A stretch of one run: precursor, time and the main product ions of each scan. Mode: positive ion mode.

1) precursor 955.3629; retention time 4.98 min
115.0856;0.169
169.1330;0.197
183.1500;0.490
198.1238;0.227
211.1430;0.463
217.1345;0.194
226.1192;1.000
227.1195;0.172
323.1699;0.190
354.1780;0.192
436.2571;0.267
453.2446;0.217
566.3301;0.192
624.3713;0.191

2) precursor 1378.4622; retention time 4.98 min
183.1486;0.484
211.1438;0.565
226.1199;1.000
268.1645;0.222
323.1680;0.235
327.1665;0.310
339.2020;0.200
408.2605;0.176
436.2544;0.355
470.2455;0.260
493.2772;0.212
511.2756;0.192
598.2977;0.165
1059.6223;0.179

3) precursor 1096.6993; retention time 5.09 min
183.1480;0.870
211.1438;0.732
226.1189;1.000
260.1041;0.189
323.1697;0.427
339.1965;0.195
436.2546;0.491
453.2526;0.209
470.2424;0.263
507.2232;0.223
511.2883;0.261
598.3007;0.222
624.3732;0.392
697.3705;0.197

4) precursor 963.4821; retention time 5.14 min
115.0890;0.203
136.0755;0.149
169.1326;0.182
183.1495;0.587
198.1249;0.230
211.1431;0.410
226.1178;1.000
226.1516;0.160
323.1713;0.185
354.1768;0.200
367.2347;0.163
410.2437;0.163
436.2541;0.169
453.2442;0.154

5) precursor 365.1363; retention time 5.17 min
78.0426;0.067
102.9220;0.063
163.1271;0.056
167.0241;0.082
175.0113;0.062
183.0663;0.087
201.0765;0.063
219.0870;0.178
237.1006;1.000
238.1044;0.098
270.1116;0.079
273.1001;0.065
278.9734;0.061
285.0630;0.089

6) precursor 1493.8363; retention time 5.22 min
183.1469;0.344
226.1185;1.000
268.1289;0.535
286.1409;0.580
323.1698;0.473
371.2269;0.246
381.2126;0.613
399.2243;0.495
436.2572;0.456
511.2856;0.285
624.3721;0.439
1059.6212;0.197
1143.6445;0.209
1293.0280;0.326

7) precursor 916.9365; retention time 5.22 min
169.1330;0.193
183.1496;0.462
211.1442;0.500
212.1431;0.203
226.1185;1.000
268.1317;0.205
323.1718;0.292
325.1864;0.221
327.1657;0.211
354.1769;0.249
436.2546;0.220
470.2474;0.192
624.3691;0.249
640.3779;0.240

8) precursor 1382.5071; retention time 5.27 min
183.1495;0.415
211.1462;0.478
226.1186;0.659
244.1638;0.562
268.1668;0.453
367.2321;0.495
410.2385;0.812
480.3150;0.410
566.3256;0.379
1167.6127;0.372
1284.6997;0.375
1363.7319;1.000
1364.7274;0.513
1365.7297;0.438

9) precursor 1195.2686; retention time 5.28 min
183.1493;0.271
211.1429;0.367
226.1177;1.000
268.1301;0.405
286.1378;0.441
323.1686;0.338
339.2016;0.239
381.2090;0.329
399.2241;0.287
436.2563;0.290
511.2806;0.256
598.3040;0.253
624.3705;0.249
1143.6587;0.282

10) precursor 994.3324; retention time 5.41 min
101.0735;0.171
169.0977;0.187
169.1325;0.279
183.1510;0.432
200.1402;0.164
211.1409;0.376
226.1175;1.000
245.1292;0.341
268.1271;0.174
323.1703;0.180
339.2032;0.174
340.1898;0.169
354.1729;0.264
436.2596;0.179

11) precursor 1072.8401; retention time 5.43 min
110.0708;0.150
198.1242;0.202
205.1203;0.152
211.1439;0.378
226.1174;1.000
226.1545;0.217
323.1736;0.268
325.1848;0.146
436.2549;0.252
511.2838;0.231
584.3456;0.142
598.2983;0.154
624.3696;0.183
889.5084;0.144

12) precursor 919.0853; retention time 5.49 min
110.0760;0.211
115.0859;0.287
169.1309;0.243
183.1498;0.536
198.1261;0.251
211.1449;0.219
217.1335;0.197
226.1196;1.000
245.1284;0.197
309.1582;0.267
354.1772;0.219
507.2187;0.181
624.3784;0.231
640.8796;0.155

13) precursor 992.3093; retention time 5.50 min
183.1477;0.328
198.1245;0.312
211.1418;0.297
226.1184;1.000
227.1124;0.185
257.1219;0.167
318.1493;0.163
323.1766;0.223
327.1680;0.219
436.2569;0.184
444.2361;0.251
453.2383;0.164
624.3832;0.159
777.7944;0.165

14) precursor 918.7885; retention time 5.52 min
86.0966;0.185
183.1508;0.422
211.1435;0.427
217.1339;0.185
226.1178;1.000
242.1557;0.181
298.1746;0.173
323.1700;0.221
339.2028;0.220
396.2268;0.172
453.2487;0.176
584.3368;0.165
640.3874;0.174
640.8740;0.165

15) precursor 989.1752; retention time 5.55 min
183.1467;0.442
198.1255;0.253
211.1441;0.319
217.1332;0.221
226.1198;1.000
280.1650;0.290
323.1728;0.409
325.1892;0.288
327.1759;0.254
354.1751;0.317
436.2545;0.228
624.3708;0.343
640.3761;0.241
697.3740;0.269

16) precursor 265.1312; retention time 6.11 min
146.9984;0.025
204.0580;0.025
211.1015;0.142
212.1032;0.025
215.0179;0.034
229.1103;0.210
247.1228;0.787
248.1281;0.054
265.1320;1.000

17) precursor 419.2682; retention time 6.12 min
211.1025;0.129
229.1084;0.104
247.1198;0.549
248.1215;0.051
265.1315;1.000
266.1329;0.143
267.1381;0.038
283.1389;0.147
401.2580;0.033

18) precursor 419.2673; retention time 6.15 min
102.9921;0.062
128.9863;0.059
149.0598;0.059
194.9484;0.069
211.1000;0.174
215.0237;0.073
229.1098;0.153
247.1213;0.810
248.1205;0.113
265.1323;1.000
266.1329;0.130
283.1406;0.162
285.0275;0.063
368.4091;0.063

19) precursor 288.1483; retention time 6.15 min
121.0989;0.086
131.0018;0.072
139.0480;0.078
151.0214;0.104
198.0768;0.071
211.1038;0.128
221.0758;0.099
229.1104;0.380
247.1225;0.629
248.1209;0.110
265.1335;1.000
268.1074;0.070
269.1257;0.088
283.1418;0.093

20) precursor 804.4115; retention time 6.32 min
152.0737;0.132
220.0334;0.147
226.1222;0.084
294.0699;0.180
339.2890;1.000
340.2884;0.183
404.4854;0.081
483.2450;0.090
558.3225;0.589
559.3195;0.239
567.3080;0.081
570.3126;0.102
606.3342;0.156
643.6859;0.083

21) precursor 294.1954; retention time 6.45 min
91.0553;0.086
109.1027;0.115
112.0251;0.093
116.9860;0.091
131.0003;0.409
149.0112;0.696
167.0233;0.697
223.0504;0.505
239.1327;0.426
240.1391;0.099
257.1454;0.400
259.1458;0.192
275.1526;1.000
276.1530;0.203

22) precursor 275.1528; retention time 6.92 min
107.0882;0.056
136.9329;0.057
152.0260;0.048
167.0206;0.055
169.0946;0.068
174.0478;0.050
178.0427;0.057
215.0285;0.048
223.1609;0.045
239.1301;0.243
240.1358;0.094
257.1418;0.407
273.1367;0.072
275.1533;1.000

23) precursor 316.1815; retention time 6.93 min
105.0323;0.253
105.0529;0.071
106.0369;0.119
149.0611;0.592
219.1728;0.091
239.1311;0.220
257.1447;0.187
258.1413;0.076
275.1532;1.000
276.1621;0.094
279.1776;0.055
291.1278;0.061
293.1595;0.187
311.1770;0.054

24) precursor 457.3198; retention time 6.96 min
239.1322;0.097
257.1436;0.203
258.1466;0.038
275.1528;1.000
276.1566;0.119
293.1631;0.458
294.1652;0.081
311.1715;0.067

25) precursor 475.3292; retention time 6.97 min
239.1304;0.133
257.1415;0.225
275.1514;1.000
276.1550;0.147
277.1543;0.038
293.1631;0.577
294.1661;0.074
311.1761;0.064

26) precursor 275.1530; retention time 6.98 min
86.9775;0.019
106.0849;0.016
116.0692;0.016
133.0125;0.026
160.0780;0.015
163.0247;0.016
165.0730;0.020
223.0838;0.021
239.1320;0.275
240.1323;0.020
257.1410;0.213
258.1459;0.042
259.1550;0.016
275.1530;1.000

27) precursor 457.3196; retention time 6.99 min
239.1313;0.140
257.1421;0.203
275.1531;1.000
276.1541;0.096
277.1867;0.069
293.1624;0.576
294.1716;0.053
311.1751;0.053
353.1962;0.037

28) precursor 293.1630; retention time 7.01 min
237.1117;0.031
239.1294;0.078
239.1578;0.031
240.1307;0.047
257.1445;0.204
258.1475;0.045
275.1522;1.000
276.1527;0.043
293.1644;0.498

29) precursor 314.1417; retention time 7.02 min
105.0331;0.257
149.0599;0.577
152.0393;0.054
191.9471;0.051
194.9459;0.052
239.1281;0.196
257.1448;0.176
258.1405;0.093
275.1508;1.000
276.1487;0.075
277.1471;0.056
293.1622;0.486
294.1704;0.051
311.1744;0.117

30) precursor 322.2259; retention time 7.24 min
95.0855;0.093
109.1029;0.075
112.0343;0.069
131.0034;0.354
149.0130;0.499
167.0239;0.357
189.1124;0.066
203.0831;0.062
223.0495;0.307
267.1611;0.188
285.1731;0.410
285.2471;0.079
303.1834;1.000
304.1873;0.187

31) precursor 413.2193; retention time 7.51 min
122.9920;0.068
212.0837;0.076
265.2660;0.071
293.1743;0.347
295.1827;0.069
299.1874;0.092
307.9916;0.102
311.1873;0.943
312.1887;0.148
329.1981;1.000
330.1999;0.176
337.2070;0.093
355.2178;0.096
367.2129;0.085

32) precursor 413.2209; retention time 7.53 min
119.0006;0.102
189.0255;0.072
190.9573;0.095
216.9784;0.090
285.1008;0.073
291.1736;0.087
293.1795;0.490
311.1893;0.750
312.1912;0.314
329.1996;1.000
330.2020;0.138
331.2012;0.105
367.2178;0.131
383.3465;0.072

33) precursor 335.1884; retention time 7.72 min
131.0004;0.251
140.9826;0.163
146.9942;0.111
148.9885;0.134
149.0151;0.128
159.0125;0.116
166.9987;0.128
183.0315;0.105
191.0054;0.096
245.1067;0.120
317.1800;1.000
318.1881;0.135
333.1563;0.206
335.1882;0.600

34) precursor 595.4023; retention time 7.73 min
301.2003;0.046
317.1798;0.579
318.1809;0.151
319.2136;0.042
335.1890;1.000
336.1946;0.199
337.1949;0.077

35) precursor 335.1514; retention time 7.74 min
131.0065;0.176
143.0004;0.229
149.0111;0.246
149.0565;0.142
161.0102;0.200
165.0014;0.142
166.9979;0.309
171.0005;0.136
174.9889;0.145
185.0068;0.202
189.0098;0.166
215.0577;0.188
317.1783;1.000
318.1852;0.226

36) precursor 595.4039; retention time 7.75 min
317.1791;0.619
318.1858;0.147
335.1901;1.000
336.1921;0.248
353.1984;0.050

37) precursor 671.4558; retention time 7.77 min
317.1768;0.502
318.1805;0.066
319.1930;0.153
335.1905;1.000
336.1932;0.246
337.2044;0.591
338.2088;0.095
339.2082;0.047
353.1992;0.077
355.2198;0.137
391.0985;0.042
393.2299;0.081
396.2167;0.057
669.3257;0.053

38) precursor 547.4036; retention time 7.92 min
293.1801;0.210
294.1846;0.110
311.1899;1.000
312.1921;0.176
329.1994;0.813
330.2061;0.163

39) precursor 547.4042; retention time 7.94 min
174.9510;0.037
196.0746;0.047
267.1627;0.042
293.1793;0.362
311.1895;1.000
312.1924;0.143
313.1969;0.050
316.1993;0.036
329.2001;0.846
330.2063;0.060
332.2286;0.051
341.2506;0.041
353.2635;0.054
502.2917;0.036

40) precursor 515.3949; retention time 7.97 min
112.0280;0.214
167.0222;0.278
223.0501;0.670
231.1425;0.720
295.1943;0.230
313.2093;0.232
313.2723;0.286
331.2151;1.000
332.2181;0.214
349.2271;0.216
350.2583;0.985
350.7577;0.216
387.2403;0.578
405.2512;0.380

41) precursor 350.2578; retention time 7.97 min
109.1005;0.129
131.0005;0.214
149.0101;0.212
167.0192;0.187
231.1384;0.125
239.2383;0.201
295.1949;0.421
313.2006;0.514
313.2727;0.289
314.2046;0.154
314.2739;0.151
329.2006;0.116
331.2140;1.000
332.2176;0.214

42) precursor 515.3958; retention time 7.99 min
112.0290;0.267
131.0028;0.261
149.0137;0.215
167.0217;0.214
223.0482;0.440
231.1442;0.612
313.2066;0.249
313.2714;0.223
331.2151;1.000
332.2170;0.254
350.2584;0.498
350.7576;0.161
387.2455;0.595
405.2521;0.226

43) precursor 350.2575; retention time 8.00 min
131.0009;0.113
149.0127;0.133
167.0231;0.213
195.0653;0.101
223.0475;0.116
239.2383;0.097
293.1738;0.093
295.2020;0.095
296.2010;0.093
311.1861;0.131
313.2084;0.225
329.1936;0.174
331.2149;1.000
332.2226;0.229

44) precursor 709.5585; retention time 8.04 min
184.0736;0.046
343.1941;0.034
353.2665;1.000
354.2693;0.202
355.2762;0.040
379.2831;0.705
380.2861;0.229
381.2886;0.046

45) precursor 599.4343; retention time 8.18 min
319.1929;0.263
320.2005;0.061
337.2067;1.000
338.2104;0.153
355.2156;0.248
356.2224;0.044

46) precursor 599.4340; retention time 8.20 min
319.1949;0.212
320.2028;0.050
337.2065;1.000
338.2136;0.118
339.2093;0.055
355.2175;0.175
356.2227;0.033
357.2502;0.030

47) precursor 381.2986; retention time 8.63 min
131.0015;0.360
149.0102;0.296
153.0208;0.326
157.0125;0.318
170.9962;0.347
174.9898;0.786
176.9859;0.371
181.0513;0.389
185.0097;1.000
187.0101;0.264
189.0054;0.852
199.0257;0.519
203.0202;0.396
205.0194;0.330

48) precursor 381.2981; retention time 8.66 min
131.0012;0.464
151.0040;0.214
158.9945;0.201
161.0094;0.330
165.0209;0.227
170.9947;0.461
174.9888;0.562
181.0524;0.330
185.0139;0.447
186.9917;0.235
189.0071;1.000
199.0281;0.230
201.0205;0.273
203.0219;0.248

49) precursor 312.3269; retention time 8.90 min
108.0482;0.070
123.0968;0.059
139.8892;0.046
149.0589;0.174
178.9696;0.049
195.0873;0.057
201.8564;0.054
210.9436;0.060
214.1112;0.052
220.8679;0.119
232.1070;0.046
238.8652;0.061
242.2830;0.064
312.3284;1.000

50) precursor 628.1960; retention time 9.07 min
167.0566;0.171
223.0650;0.476
224.0638;0.129
225.0431;0.232
281.0526;0.130
285.0132;0.359
299.0630;0.583
303.0229;0.114
355.0708;1.000
356.0718;0.346
357.0708;0.161
359.0258;0.293
371.1045;0.126
373.0815;0.113

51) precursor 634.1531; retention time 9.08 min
227.0385;0.219
233.9273;0.174
247.2417;0.171
285.0174;0.292
286.0091;0.294
300.0658;0.412
340.7749;0.178
358.0752;0.186
360.0759;0.192
362.2604;0.185
363.0194;0.219
365.1043;0.492
375.0871;0.180
634.1514;1.000

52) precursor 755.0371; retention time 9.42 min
117.0974;0.072
175.1348;0.153
176.1388;0.073
184.0728;1.000
233.1743;0.159
447.2843;0.130
448.2965;0.105
505.3406;0.117
563.3672;0.144
570.5286;0.081
621.4189;0.104
679.4749;0.091
694.5163;0.093
695.5181;0.103

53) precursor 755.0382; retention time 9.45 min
175.1335;0.103
184.0740;1.000
233.1761;0.089
361.2707;0.080
389.2473;0.155
389.3102;0.069
447.2942;0.109
505.3477;0.070
563.3690;0.120
564.3788;0.073
679.4764;0.150
680.4827;0.067
695.5206;0.068
737.4942;0.071

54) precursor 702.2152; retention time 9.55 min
167.0555;0.171
184.0753;0.190
223.0651;0.342
225.0442;0.385
285.0115;0.340
299.0633;0.718
341.0178;0.192
355.0711;1.000
356.0745;0.280
357.0687;0.165
359.0299;0.483
360.0328;0.192
371.1031;0.323
429.0894;0.218

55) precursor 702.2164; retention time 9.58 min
184.0753;0.319
223.0649;0.390
281.0543;0.185
285.0121;0.196
299.0634;0.556
300.0607;0.290
341.0191;0.145
355.0706;1.000
356.0748;0.218
357.0678;0.204
359.0301;0.388
371.1021;0.154
373.0801;0.164
429.0886;0.148

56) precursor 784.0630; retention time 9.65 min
175.1306;0.050
184.0745;1.000
185.0752;0.064
291.2202;0.032
447.2962;0.032
621.4246;0.050

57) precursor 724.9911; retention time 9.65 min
97.0680;0.393
115.0770;0.604
184.0697;0.940
203.1272;0.510
337.2713;0.613
359.2012;0.460
417.2444;0.463
475.2929;1.000
533.3303;0.523
551.3408;0.397
650.4113;0.370
704.4738;0.606
707.4851;0.450
708.4742;0.377

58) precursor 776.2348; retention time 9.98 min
167.0544;0.180
223.0629;0.373
225.0455;0.259
281.0514;0.153
299.0632;0.800
300.0627;0.157
301.0612;0.179
341.0167;0.149
355.0707;1.000
356.0724;0.232
357.0717;0.229
359.0321;0.360
371.1027;0.295
429.0909;0.183

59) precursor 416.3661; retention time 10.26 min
123.0818;0.100
137.0643;0.049
150.0664;0.148
150.0836;0.077
151.0757;1.000
152.0816;0.172
177.0898;0.179
191.1075;0.321
192.1108;0.088
205.1246;0.092
219.1367;0.039
371.2425;0.046
416.3690;0.343

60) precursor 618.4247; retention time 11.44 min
95.0853;0.101
154.9981;0.139
183.0487;0.142
247.9369;0.103
393.9753;0.132
416.9568;0.103
434.9626;0.108
455.9798;0.106
457.9841;0.160
475.9959;0.208
477.9984;0.171
493.9987;0.105
540.0103;1.000
558.0131;0.644

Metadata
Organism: Homo sapiens
Acquired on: maXis
Extract: methanol-water (4:1)
Clinical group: healthy
Method: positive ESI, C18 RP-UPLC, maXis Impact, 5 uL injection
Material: breast milk
